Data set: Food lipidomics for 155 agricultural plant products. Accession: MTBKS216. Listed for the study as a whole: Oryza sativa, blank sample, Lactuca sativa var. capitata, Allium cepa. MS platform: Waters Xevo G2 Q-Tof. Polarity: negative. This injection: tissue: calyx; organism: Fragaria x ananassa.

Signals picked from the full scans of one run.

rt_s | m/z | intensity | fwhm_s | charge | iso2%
82 | 119.024 | 1.5e2 | 2 | - | -
83 | 219.850 | 4.8e2 | 3 | - | -
83 | 871.479 | 2.7e2 | 3 | - | -
83 | 106.041 | 2.6e2 | 2 | - | -
83 | 759.375 | 1.9e2 | 1 | - | -
83 | 107.025 | 1.7e2 | 11 | - | -
84 | 474.264 | 2.3e2 | 3 | - | -
84 | 257.825 | 1.7e2 | 3 | - | -
84 | 632.196 | 6.3e2 | 2 | - | -
84 | 158.979 | 4.0e2 | 3 | - | -
84 | 322.714 | 3.4e2 | 7 | - | -
84 | 144.879 | 1.9e2 | 2 | - | -
84 | 824.220 | 1.4e2 | 2 | - | -
85 | 100.933 | 6.8e2 | 8 | - | -
85 | 221.840 | 2.6e2 | 2 | - | -
85 | 210.949 | 2.6e2 | 3 | - | -
85 | 191.021 | 4.8e2 | 5 | - | -
85 | 872.483 | 2.7e2 | 2 | - | -
85 | 477.065 | 2.5e2 | 6 | - | -
85 | 299.010 | 2.4e2 | 2 | - | -
86 | 665.395 | 6.2e2 | 6 | - | -
86 | 182.834 | 2.8e2 | 4 | - | -
87 | 632.181 | 4.4e2 | 6 | - | -
87 | 320.719 | 5.8e2 | 5 | - | -
87 | 133.009 | 4.4e2 | 4 | - | -
87 | 109.038 | 4.2e2 | 6 | - | -
87 | 687.232 | 2.2e2 | 6 | - | -
87 | 871.479 | 2.0e2 | 6 | - | -
87 | 1267.759 | 1.9e2 | 5 | - | -
88 | 296.228 | 2.2e2 | 4 | - | -
88 | 324.713 | 1.7e2 | 8 | - | -
90 | 634.183 | 3.2e2 | 4 | - | -
91 | 549.285 | 3.5e2 | 3 | - | -
91 | 197.810 | 3.1e2 | 3 | - | -
91 | 344.996 | 2.0e2 | 5 | - | -
91 | 219.844 | 3.4e2 | 4 | - | -
91 | 469.325 | 3.3e2 | 3 | - | -
91 | 327.186 | 3.0e2 | 3 | - | -
91 | 467.313 | 1.8e2 | 2 | - | -
92 | 293.215 | 3.5e2 | 5 | - | -
